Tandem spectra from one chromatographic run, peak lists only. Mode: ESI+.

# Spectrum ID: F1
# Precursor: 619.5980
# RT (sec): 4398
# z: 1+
135.0717|1071
205.1938|814
261.1678|706
265.2524|745
281.3411|804
345.3322|5181
363.3336|10000
373.3536|2556
391.3755|3574
601.5836|718
END

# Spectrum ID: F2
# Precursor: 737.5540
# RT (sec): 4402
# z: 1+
184.1734|2438
263.2886|10000
301.3765|3010
371.2231|1678
475.2583|2803
597.5304|2205
600.9257|1956
663.5710|7226
719.5801|3865
720.4791|3488
END

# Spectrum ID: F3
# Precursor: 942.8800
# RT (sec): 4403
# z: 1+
593.5843|2230
641.5489|2264
659.7302|3064
660.7626|4848
674.7090|2176
685.5346|2607
857.7555|3252
883.4384|1955
924.8483|3939
925.9157|10000
END

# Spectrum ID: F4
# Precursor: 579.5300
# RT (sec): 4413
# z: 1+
123.0762|294
151.1037|261
221.2217|256
239.1554|1899
249.2378|265
266.2807|238
267.2013|1400
453.2659|233
570.9310|518
579.5269|10000
END

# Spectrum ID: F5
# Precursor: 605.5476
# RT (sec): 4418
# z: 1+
135.0777|334
247.1978|735
265.2137|3813
266.2477|435
267.2139|1569
293.2763|526
321.3240|827
341.3229|541
531.6132|637
605.5554|10000
END

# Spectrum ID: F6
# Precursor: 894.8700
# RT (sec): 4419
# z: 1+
551.6124|2363
565.6351|3325
579.5582|2529
593.6014|5288
607.6019|5913
620.8853|1967
621.7021|10000
635.6610|2529
649.6385|1340
877.9401|2451
END

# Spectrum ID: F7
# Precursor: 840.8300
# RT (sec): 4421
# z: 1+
235.9955|1481
566.6173|3047
567.6527|5371
655.6524|10000
677.7920|1511
755.5781|1476
756.5098|2979
781.6692|4333
823.0059|1656
840.8286|6597
END

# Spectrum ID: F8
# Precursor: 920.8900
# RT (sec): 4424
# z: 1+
311.2910|4799
593.6533|5420
604.7414|4872
619.6951|10000
636.7305|4979
639.6942|4715
647.6313|4639
761.2696|4074
904.1284|8494
911.1964|4205
END

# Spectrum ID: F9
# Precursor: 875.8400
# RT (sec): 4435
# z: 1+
563.5930|1011
575.5803|989
576.5395|1511
591.6765|2129
593.6360|1125
602.6192|732
604.5342|853
619.6097|10000
647.7081|753
858.8777|1064
END

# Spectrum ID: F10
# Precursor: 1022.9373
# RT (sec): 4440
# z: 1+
295.2475|482
639.6526|564
653.5984|511
665.7134|471
675.8022|4153
676.7595|506
721.7558|449
937.7939|457
1004.8046|721
1005.9404|10000
END

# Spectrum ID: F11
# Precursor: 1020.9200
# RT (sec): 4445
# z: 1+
652.6530|1134
663.7889|10000
675.7274|9635
719.7379|3926
738.7512|1632
739.7995|2226
852.6664|1209
935.6734|1178
977.1964|1145
1004.1584|2407
END

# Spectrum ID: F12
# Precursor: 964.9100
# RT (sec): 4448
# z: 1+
577.5297|2124
578.5493|6982
579.5345|6899
662.6506|2964
663.6501|4446
664.6608|5254
665.6622|7520
690.6890|5952
691.6728|10000
947.9207|2488
END

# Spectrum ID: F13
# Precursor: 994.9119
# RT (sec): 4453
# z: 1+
626.6056|1947
649.7426|10000
710.6063|2525
712.6984|4088
713.7429|1156
737.6816|1655
738.7363|1593
909.5012|1800
976.6697|1341
977.8723|8262
END

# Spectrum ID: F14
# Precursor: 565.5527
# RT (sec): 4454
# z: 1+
183.1826|2735
239.2705|3595
253.2590|4169
281.2699|7040
285.2118|1531
291.3237|3125
309.3566|10000
547.5126|5305
548.3431|6662
557.1002|1579
END

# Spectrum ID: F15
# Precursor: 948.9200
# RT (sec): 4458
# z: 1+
549.6243|1926
591.5525|2410
603.6478|2169
629.6729|3227
643.8053|1956
647.6928|2920
649.7352|2456
663.6154|1963
675.7611|5610
931.7172|10000
END

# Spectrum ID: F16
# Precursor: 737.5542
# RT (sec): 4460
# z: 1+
263.2956|10000
301.2231|1552
425.3952|1589
519.3972|1367
583.6694|1355
601.5546|2380
613.6898|2068
663.5733|4290
677.5499|1481
720.0351|1960
END

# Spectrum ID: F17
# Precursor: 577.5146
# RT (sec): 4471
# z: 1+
135.0242|1058
149.1147|897
237.1635|1156
239.1489|4702
247.2433|2240
265.2317|10000
313.3423|1038
321.3152|2720
503.5083|1197
568.9625|953
END

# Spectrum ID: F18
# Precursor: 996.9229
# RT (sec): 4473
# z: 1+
627.8553|535
649.6633|4102
668.0238|390
723.8378|1333
911.7325|1205
912.7174|337
961.8567|390
969.5969|390
979.9092|10000
996.9304|4163
END

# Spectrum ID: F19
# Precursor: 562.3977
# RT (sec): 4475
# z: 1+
153.1900|1184
279.2826|2809
308.1732|1191
319.1750|1186
321.7672|1167
443.2343|1150
518.6317|1229
527.3391|3966
544.5206|10000
545.4249|5088
END

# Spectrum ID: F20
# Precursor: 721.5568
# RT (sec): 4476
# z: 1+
184.0817|10000
185.1228|1677
580.5267|504
592.4297|411
595.4316|3967
597.4123|697
606.4778|5869
661.5834|3906
703.6337|1620
704.5834|5171
END

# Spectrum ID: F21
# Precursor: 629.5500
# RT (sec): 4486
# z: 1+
203.0968|454
267.2950|376
271.1657|779
289.3024|780
341.2947|10000
342.2989|3625
343.3097|2203
345.2485|2178
555.5762|332
611.6290|455
END

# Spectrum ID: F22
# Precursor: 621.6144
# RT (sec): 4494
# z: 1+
155.0943|3572
169.1292|3525
183.0925|3367
225.2031|3403
239.1838|5967
297.2999|6040
309.3695|4414
337.3824|3511
347.3810|6357
365.4188|10000
END

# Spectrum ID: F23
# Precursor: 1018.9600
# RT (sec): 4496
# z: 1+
604.6597|3994
605.6564|3782
606.5500|1682
632.6613|1514
690.6674|1489
691.7439|2008
717.7746|3008
718.7304|7744
719.7134|10000
1001.9086|2869
END

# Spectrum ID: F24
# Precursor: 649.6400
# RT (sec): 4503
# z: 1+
225.2205|2649
239.1720|2628
338.9350|2391
345.3361|2446
347.3500|4065
374.3520|5200
393.4537|9554
593.4271|5379
631.6712|10000
632.6445|6383
END

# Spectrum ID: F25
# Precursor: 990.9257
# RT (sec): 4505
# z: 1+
577.5466|7812
579.6340|641
605.5878|7153
607.6247|322
661.6509|289
663.6668|1659
689.6914|6704
691.6996|10000
717.7249|7998
973.9708|1605
END

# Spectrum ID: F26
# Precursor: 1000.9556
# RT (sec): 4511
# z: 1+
309.3016|949
441.3033|937
661.7082|1114
673.4675|1174
683.7277|971
699.7653|1043
701.9066|2357
717.7071|1688
982.6357|1161
983.9006|10000
END

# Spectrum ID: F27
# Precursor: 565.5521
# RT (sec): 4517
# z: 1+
169.1551|2993
183.1660|1945
253.2555|6060
281.2760|3364
291.2979|2399
297.3257|3450
309.2898|10000
547.4221|2498
548.3619|2257
565.5485|8286
END

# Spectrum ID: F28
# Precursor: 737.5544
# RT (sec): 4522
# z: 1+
184.0755|2066
263.2563|10000
301.2759|2317
303.1236|2303
583.5603|1977
601.5219|3816
613.6371|4071
663.6080|5326
719.3298|3220
720.6162|2135
END

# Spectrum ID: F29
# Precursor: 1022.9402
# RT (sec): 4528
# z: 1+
665.6678|3759
677.7910|10000
690.6650|2264
710.4622|2861
721.7699|2664
737.7155|2190
738.8478|5405
937.6499|5563
1004.7303|3523
1005.9821|6397
END

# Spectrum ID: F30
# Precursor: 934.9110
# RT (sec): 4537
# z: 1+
282.9774|2571
286.9682|3164
551.6524|2197
605.6042|2279
633.7361|6455
635.6530|6538
653.6297|2067
661.6575|6099
674.5966|6372
675.6228|10000
END

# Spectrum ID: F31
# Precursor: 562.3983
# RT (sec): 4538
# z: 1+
171.0853|998
263.3168|1220
264.1682|1117
279.2701|1324
464.4121|939
475.3651|1589
502.9071|1044
506.2271|1068
544.6169|10000
545.5219|5202
END

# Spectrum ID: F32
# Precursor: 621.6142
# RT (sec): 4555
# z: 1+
155.1156|2096
211.1334|3020
225.2620|3191
239.2375|2491
253.2845|2112
297.3357|4470
309.2993|4863
347.3614|3914
365.3298|10000
621.6176|7368
END

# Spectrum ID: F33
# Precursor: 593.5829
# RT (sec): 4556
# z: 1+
155.1415|948
253.2759|1959
291.3102|2118
309.3636|7280
325.3698|1101
458.8464|1710
575.5461|3704
576.5638|3645
577.3085|1968
585.2615|10000
END

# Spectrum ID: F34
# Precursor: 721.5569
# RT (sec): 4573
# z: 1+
184.0175|10000
184.9483|1227
469.1342|1152
580.2676|1356
595.3239|7720
596.3809|1403
606.4858|7290
661.5157|4001
703.6379|1409
704.5335|2480
END

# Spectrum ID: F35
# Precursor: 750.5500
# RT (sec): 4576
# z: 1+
359.2881|849
361.2933|2229
364.2383|10000
365.2797|940
387.2773|4783
390.3447|7988
392.3744|2993
609.6967|1492
707.6186|517
732.5432|3638
END

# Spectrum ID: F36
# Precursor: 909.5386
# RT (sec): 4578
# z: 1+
282.9766|1765
286.9907|422
607.6710|211
608.6805|351
625.4190|278
627.6452|1063
649.5524|10000
650.1931|223
667.5883|221
824.7032|128
END

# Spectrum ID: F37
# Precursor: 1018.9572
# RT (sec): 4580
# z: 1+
605.5639|9785
633.5962|3667
661.6652|781
663.6887|538
689.6727|2347
691.7383|1279
717.6821|10000
719.7047|7119
745.7457|1534
1002.0068|1100
END

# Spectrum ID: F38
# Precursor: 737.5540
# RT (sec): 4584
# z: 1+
263.1968|10000
301.3438|1452
379.3723|1364
455.4376|1299
475.3496|1800
519.2179|1494
601.6306|1856
613.6134|1821
663.6022|3119
719.6265|5915
END

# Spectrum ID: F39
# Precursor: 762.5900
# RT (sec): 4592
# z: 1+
183.9959|10000
185.0384|2339
186.0899|1056
378.3905|629
577.6157|2128
621.5338|418
702.6824|220
719.6888|212
727.6155|305
744.6490|851
END

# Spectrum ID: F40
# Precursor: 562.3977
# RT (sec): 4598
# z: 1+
219.2546|1172
282.3068|1426
398.2518|1205
427.1035|1393
436.7467|1170
475.2503|1362
502.3431|1589
544.5334|10000
545.3376|4031
554.0041|1646
END

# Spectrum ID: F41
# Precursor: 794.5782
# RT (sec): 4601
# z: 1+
184.0782|6528
495.5034|2083
521.4337|3911
523.4803|7197
535.5453|989
537.5650|1082
549.5195|2688
653.5503|10000
735.4806|3140
776.6885|1172
END

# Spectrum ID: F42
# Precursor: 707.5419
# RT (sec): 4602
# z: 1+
184.0291|10000
185.0199|2340
494.5785|328
561.6158|650
572.0793|337
581.3860|695
592.4503|1545
689.7240|1044
690.5530|1226
699.0741|396
END

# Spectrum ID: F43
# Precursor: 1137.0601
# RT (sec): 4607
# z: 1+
833.7722|559
834.7910|2012
835.8043|3167
861.8351|1019
862.8161|5400
863.8250|10000
864.9597|111
END

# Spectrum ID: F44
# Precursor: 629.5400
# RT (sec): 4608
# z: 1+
267.2308|826
271.2338|1035
289.2294|1155
327.2346|381
341.3061|10000
342.3077|5142
343.3083|2456
345.2922|2739
611.5341|494
612.3984|493
END

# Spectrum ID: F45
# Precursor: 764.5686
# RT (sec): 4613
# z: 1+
184.0655|2507
186.1411|1234
378.3427|2454
387.3230|1453
493.4489|2185
521.4802|1439
623.5694|10000
705.5535|1741
746.5967|3828
747.6158|1906
END

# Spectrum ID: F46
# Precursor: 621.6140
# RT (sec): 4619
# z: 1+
141.1152|3062
169.2019|2881
183.1534|2734
197.2247|3054
319.3757|4517
325.3485|4456
337.3301|10000
365.4278|3042
603.5016|3228
621.6227|9634
END

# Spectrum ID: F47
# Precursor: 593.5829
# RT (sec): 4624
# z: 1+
169.1649|903
253.2628|1354
309.3045|5508
337.4162|2184
341.3519|904
458.9849|1283
575.4288|2922
576.3726|2908
577.2606|1801
585.0848|10000
END

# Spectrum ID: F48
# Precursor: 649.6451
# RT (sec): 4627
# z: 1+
169.1950|4113
197.1859|4037
211.2068|3993
239.2695|6826
253.2089|3527
297.2918|5908
337.3600|8595
393.3598|10000
631.7431|4222
632.5847|4239
END

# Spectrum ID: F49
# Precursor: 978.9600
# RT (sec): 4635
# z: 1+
565.5781|8695
579.4952|7328
593.8904|2271
633.5698|2197
677.6990|10000
691.7373|5544
697.8427|2180
705.6806|6138
739.4325|2925
962.1300|2471
END

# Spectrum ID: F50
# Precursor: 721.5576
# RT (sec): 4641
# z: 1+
184.0091|10000
185.0128|1636
469.2871|1711
595.2769|8672
596.2988|1378
597.5391|1490
606.4553|9048
661.5527|5913
703.6320|2380
704.5099|5137
END

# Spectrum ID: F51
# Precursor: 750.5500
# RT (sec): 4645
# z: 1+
359.2790|1010
361.2968|1854
364.2507|10000
365.1975|936
387.2842|4282
390.2549|5903
392.3426|3269
609.5328|1091
732.6366|2722
733.5690|670
END

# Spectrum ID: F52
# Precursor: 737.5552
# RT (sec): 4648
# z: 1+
263.2731|10000
321.1567|1470
464.3793|1324
475.4369|2524
519.3133|1711
591.5443|1583
601.5296|1971
663.5936|6401
719.5753|3838
720.4271|3748
END

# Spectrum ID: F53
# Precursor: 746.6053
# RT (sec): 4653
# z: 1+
184.0176|10000
185.0508|244
467.4959|174
482.4337|339
603.5330|238
604.6708|172
605.5941|8594
703.5263|1586
704.5555|369
729.4758|363
END

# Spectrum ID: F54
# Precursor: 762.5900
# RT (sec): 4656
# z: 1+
184.0464|10000
185.0052|2737
186.1080|781
378.2753|798
577.5640|2637
621.5260|324
703.6837|435
719.4886|375
744.4952|666
745.5844|483
END

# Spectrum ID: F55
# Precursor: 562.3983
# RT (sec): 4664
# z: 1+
279.2669|1584
280.2415|2959
326.2942|1510
469.2928|1262
502.5342|1423
503.3698|1039
516.4748|2097
526.4977|1126
544.3947|10000
545.4134|3252
END

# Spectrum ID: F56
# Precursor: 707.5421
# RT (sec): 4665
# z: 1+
184.0190|10000
185.1426|1754
519.3920|545
581.4664|1395
583.5384|640
592.4159|841
609.5657|283
619.7128|409
665.7833|289
689.6224|858
END

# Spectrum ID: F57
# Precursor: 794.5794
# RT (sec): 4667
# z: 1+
183.9839|6567
495.5684|1301
521.4821|4912
523.4892|8862
535.4953|1562
537.5627|1564
549.4828|5967
653.5414|10000
735.5439|4451
777.6914|1772
END

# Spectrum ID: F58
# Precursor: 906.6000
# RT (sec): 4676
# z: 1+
577.6151|1591
579.5610|1082
604.7268|1550
605.6392|10000
606.6502|1788
607.6058|3999
633.6680|2593
646.7445|717
821.6320|1642
889.8823|1624
END

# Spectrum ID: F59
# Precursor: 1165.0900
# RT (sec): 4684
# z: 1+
624.7888|173
861.8749|1118
862.8156|5415
863.8307|9688
864.9698|211
876.9390|108
889.9327|878
890.8806|5864
891.8608|10000
892.7483|334
END

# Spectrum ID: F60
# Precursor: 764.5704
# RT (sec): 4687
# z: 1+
184.0869|1847
378.3016|2076
387.3062|999
465.4464|942
493.4887|3455
521.6251|1444
579.5886|2281
623.6081|10000
746.7563|3110
747.6058|986
END

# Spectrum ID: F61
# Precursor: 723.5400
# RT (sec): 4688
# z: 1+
359.2390|1159
364.2518|1682
365.2669|1412
597.4519|1123
599.5367|10000
625.5635|1206
664.5739|2739
705.5666|996
706.4720|2695
714.7703|1646
END

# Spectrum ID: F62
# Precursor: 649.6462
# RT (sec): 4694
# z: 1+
169.1711|2628
197.1919|4261
225.2818|3144
239.2813|3455
309.3850|3677
347.4251|4599
365.3737|6043
593.5234|3549
631.5988|10000
632.7020|7031
END

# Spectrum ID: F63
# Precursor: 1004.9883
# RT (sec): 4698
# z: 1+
625.6666|2963
659.5182|2739
703.8139|4437
731.7905|3288
757.9176|6173
920.6509|2776
944.9522|4162
947.3248|2884
986.9453|10000
987.7033|6781
END

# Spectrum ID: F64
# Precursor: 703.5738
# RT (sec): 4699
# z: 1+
184.0150|10000
339.3053|327
364.2512|1680
365.2399|1703
441.2848|179
463.2604|311
541.5941|206
605.4962|395
685.6581|2510
695.2263|505
END

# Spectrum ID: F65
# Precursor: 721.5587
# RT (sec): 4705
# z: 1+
183.9897|9854
469.1229|956
595.3560|10000
596.3262|932
597.5952|1002
606.4817|5850
623.7115|987
661.5396|4248
703.6124|1329
704.4456|3579
END

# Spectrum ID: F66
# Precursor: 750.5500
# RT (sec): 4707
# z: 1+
184.0544|428
359.2240|1454
361.2320|2622
364.2101|10000
387.2704|4749
390.2730|7344
392.3441|3696
609.5601|883
707.6375|914
732.4992|3601
END

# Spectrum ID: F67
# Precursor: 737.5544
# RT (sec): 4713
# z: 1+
184.1162|2615
263.2628|10000
475.3663|3135
583.8045|1278
601.5661|3425
613.4991|2448
625.1242|1583
663.4928|6187
677.6085|1320
720.4020|2034
END

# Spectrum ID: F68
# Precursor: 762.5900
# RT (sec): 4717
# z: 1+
184.0132|10000
184.9767|1853
186.0641|1097
378.1122|646
481.2894|241
506.3699|371
577.6245|2800
621.6866|458
744.6146|567
745.7239|246
END

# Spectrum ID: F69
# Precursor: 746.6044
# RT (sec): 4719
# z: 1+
184.0397|8853
185.2164|161
462.8994|124
603.6646|110
605.5815|10000
606.5296|330
703.5432|1420
704.4968|376
728.4041|320
729.3724|312
END

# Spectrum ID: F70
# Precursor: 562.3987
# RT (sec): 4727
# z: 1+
238.1460|3139
256.2977|2312
502.1954|2199
519.9187|3469
527.2631|3159
535.0854|2493
544.5336|10000
545.4642|8575
551.4547|2646
553.0567|2302
END

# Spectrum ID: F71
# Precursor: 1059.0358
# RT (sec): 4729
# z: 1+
223.0994|5447
529.4590|5991
656.5043|10000
690.4196|4511
796.5613|6084
798.7675|4664
847.8378|7730
955.0938|5270
1000.8548|6031
1042.5219|8478
END

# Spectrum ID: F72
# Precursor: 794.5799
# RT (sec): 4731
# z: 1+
184.0387|5635
495.4553|2253
521.4434|2837
523.5214|6313
535.5349|1925
549.4886|4578
551.5961|2283
653.6455|10000
735.5033|3948
777.5625|1256
END

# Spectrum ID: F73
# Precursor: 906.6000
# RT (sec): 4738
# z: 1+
577.5275|1114
579.6557|1608
604.7172|980
605.5498|10000
606.7342|2693
607.6478|3455
633.6113|2544
646.5390|2717
821.5493|5942
889.7875|3027
END

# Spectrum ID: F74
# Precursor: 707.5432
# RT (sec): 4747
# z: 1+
184.0227|10000
185.0679|1982
408.3923|536
580.4977|589
581.3821|615
583.5734|1622
606.2852|720
651.7228|512
689.6310|1256
696.3530|592
END

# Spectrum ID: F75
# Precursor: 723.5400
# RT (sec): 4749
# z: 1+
360.3206|667
364.2904|1753
365.3408|933
599.5199|10000
600.5016|984
664.6132|1595
681.5389|1056
705.6026|1700
706.5651|1281
723.5367|1760
END

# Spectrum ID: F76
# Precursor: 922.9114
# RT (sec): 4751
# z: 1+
283.1447|2058
577.6265|6333
603.7164|3501
639.5763|4075
641.6851|2186
649.7525|2400
663.7383|8945
837.5903|10000
859.4808|2637
905.7842|7485
END

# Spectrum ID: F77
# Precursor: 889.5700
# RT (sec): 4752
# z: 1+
282.9891|7153
487.3226|2566
505.2446|4180
590.6343|2498
604.7007|3210
628.6298|4841
629.6826|10000
758.6328|5398
871.6494|3208
872.7288|5554
END

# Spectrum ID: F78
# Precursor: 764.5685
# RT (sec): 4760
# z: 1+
184.0547|2854
378.2766|4058
387.2550|1594
493.5160|3113
519.4789|1438
521.5674|1654
579.5479|2012
623.5378|10000
746.7382|2178
747.9199|1906
END

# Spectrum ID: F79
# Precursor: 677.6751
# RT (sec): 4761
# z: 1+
183.2292|4323
184.0770|3419
325.3286|3581
375.4118|6466
393.4084|10000
617.5175|5261
621.4642|4362
659.4589|3907
660.4955|7235
661.4662|4707
END

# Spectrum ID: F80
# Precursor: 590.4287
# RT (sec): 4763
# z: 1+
321.2441|326
385.3325|349
427.3398|326
489.3452|399
526.3604|310
530.4802|645
534.6089|305
572.8318|2996
573.4900|10000
574.9404|378
END

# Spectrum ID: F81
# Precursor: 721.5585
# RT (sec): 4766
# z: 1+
184.0592|9189
185.0296|2466
469.3077|1239
595.4012|10000
596.3599|1088
597.5750|881
606.3788|8223
661.5969|3997
703.4953|1118
704.4504|3921
END

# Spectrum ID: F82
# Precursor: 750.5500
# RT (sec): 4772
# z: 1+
266.2985|922
359.3001|923
361.2653|2427
364.2305|10000
387.2823|4146
390.3073|8608
392.2338|2832
609.6025|1401
707.5422|1035
732.5353|5327
END

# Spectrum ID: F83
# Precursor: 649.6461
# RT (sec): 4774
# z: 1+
151.1006|1554
183.1714|1865
197.2038|1710
337.2532|1996
367.2977|1593
375.3993|2296
393.4149|1923
593.3635|2234
631.5784|5503
632.5333|10000
END

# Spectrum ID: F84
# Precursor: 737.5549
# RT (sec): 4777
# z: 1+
263.2357|10000
475.3282|5483
527.6582|1396
591.6327|2107
601.7214|1404
607.3128|1918
613.6939|2202
663.5659|2399
664.6587|1260
720.5618|2012
END

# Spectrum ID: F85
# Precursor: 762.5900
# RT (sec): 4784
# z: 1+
184.0039|10000
184.9952|2048
186.0381|945
378.3568|649
475.2170|242
577.6218|2627
621.6281|272
622.6349|186
720.5258|215
744.6708|329
END

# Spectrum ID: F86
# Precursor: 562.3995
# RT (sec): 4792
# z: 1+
279.2477|2525
280.2351|3632
322.1846|1668
398.3940|1640
455.3622|1739
506.3864|2608
520.5046|1904
544.7194|10000
545.4922|7238
553.8313|4173
END

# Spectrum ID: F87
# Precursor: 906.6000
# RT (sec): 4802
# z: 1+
604.6012|1165
605.5919|10000
606.7038|2468
607.5751|6338
625.4194|1071
633.8562|2246
646.5856|4521
747.6378|1727
821.6173|6533
889.8691|1957
END

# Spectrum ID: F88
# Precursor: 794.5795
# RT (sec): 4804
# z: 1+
184.0155|7549
495.5752|2128
521.4545|4690
523.4664|10000
535.6093|2649
549.5706|4702
551.6149|1992
653.6503|8228
735.6542|3022
777.2054|2197
END

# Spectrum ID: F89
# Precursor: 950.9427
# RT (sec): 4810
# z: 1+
605.5385|8823
651.6409|3857
663.6471|3506
677.6576|6821
691.7590|6885
865.5968|5068
866.5318|3752
890.8087|4207
932.9777|4102
934.0528|10000
END

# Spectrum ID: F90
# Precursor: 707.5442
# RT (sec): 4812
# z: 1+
184.0252|10000
185.0639|1299
323.7661|472
561.7671|550
581.4385|1177
583.5625|468
592.5033|476
647.5471|535
651.4475|566
689.7546|1410
END

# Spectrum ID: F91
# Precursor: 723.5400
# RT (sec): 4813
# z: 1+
249.2633|931
365.2843|1360
577.6259|1024
596.3997|1116
597.3359|1884
599.6061|10000
608.4803|1047
664.4293|3596
705.8176|1680
706.5396|3235
END

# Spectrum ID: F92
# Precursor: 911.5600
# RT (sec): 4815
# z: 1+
282.9613|3257
283.9530|153
509.3748|218
627.4226|454
629.6179|1320
649.5677|521
650.6473|1385
651.5582|10000
669.6259|637
893.8731|142
END

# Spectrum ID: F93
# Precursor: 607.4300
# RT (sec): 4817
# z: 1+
248.2220|375
265.2295|1408
266.2000|1521
267.1977|954
268.3152|777
322.3153|421
495.3495|937
532.6188|937
551.4020|10000
598.7572|980
END

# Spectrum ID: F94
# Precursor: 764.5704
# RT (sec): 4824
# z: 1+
184.0724|3342
378.2141|1595
387.1721|1819
493.5151|2678
521.5224|2822
623.6393|10000
629.6947|1376
705.6059|2487
746.7861|3323
755.0159|1780
END

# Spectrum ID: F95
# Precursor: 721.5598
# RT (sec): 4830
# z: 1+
184.0523|8994
595.3394|10000
596.4191|2485
597.6161|1453
606.3158|5249
661.4717|3062
685.1823|1014
689.6768|1064
703.5136|1511
704.4738|3308
END

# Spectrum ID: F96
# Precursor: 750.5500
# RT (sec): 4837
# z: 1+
361.2621|1505
364.2817|10000
365.3215|817
387.2504|6504
390.2925|7334
392.3152|2629
609.5947|1658
626.5464|938
707.5938|1144
732.6672|4600
END

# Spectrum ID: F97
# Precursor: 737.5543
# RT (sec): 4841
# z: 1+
263.2923|10000
475.4436|2036
583.5396|1776
591.8071|1988
601.5501|2106
613.4509|1753
625.4313|3200
663.5203|5316
695.5993|2374
719.5817|3812
END

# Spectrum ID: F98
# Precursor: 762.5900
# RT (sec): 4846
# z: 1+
184.0215|10000
184.9880|2009
185.9819|1037
265.2601|200
378.2593|765
577.5471|2559
621.5536|570
622.4825|199
744.6135|350
745.6242|365
END

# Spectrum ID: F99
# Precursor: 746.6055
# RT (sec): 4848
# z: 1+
184.0109|10000
185.0129|460
463.1991|241
604.9676|371
605.5963|8896
649.6151|172
703.5716|1901
704.5948|542
728.6715|375
729.6903|149
END

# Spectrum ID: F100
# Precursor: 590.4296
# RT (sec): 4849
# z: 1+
265.1186|298
454.2597|701
512.3429|283
529.4583|326
530.4284|458
555.2260|809
572.5464|1390
573.3976|10000
574.5790|309
581.0916|404
END

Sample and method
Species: Homo sapiens
Acquired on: LTQ Orbitrap Velos
Preparation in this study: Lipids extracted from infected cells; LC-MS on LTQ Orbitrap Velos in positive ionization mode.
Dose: MOI 5
Treatment: mock infection
Time: 36 h post-infection
Material: cells
Strain: 2B4
Method: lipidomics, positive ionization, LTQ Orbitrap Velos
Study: Lipidomics charactarization of SARS infected 2B4 cells positive ionization
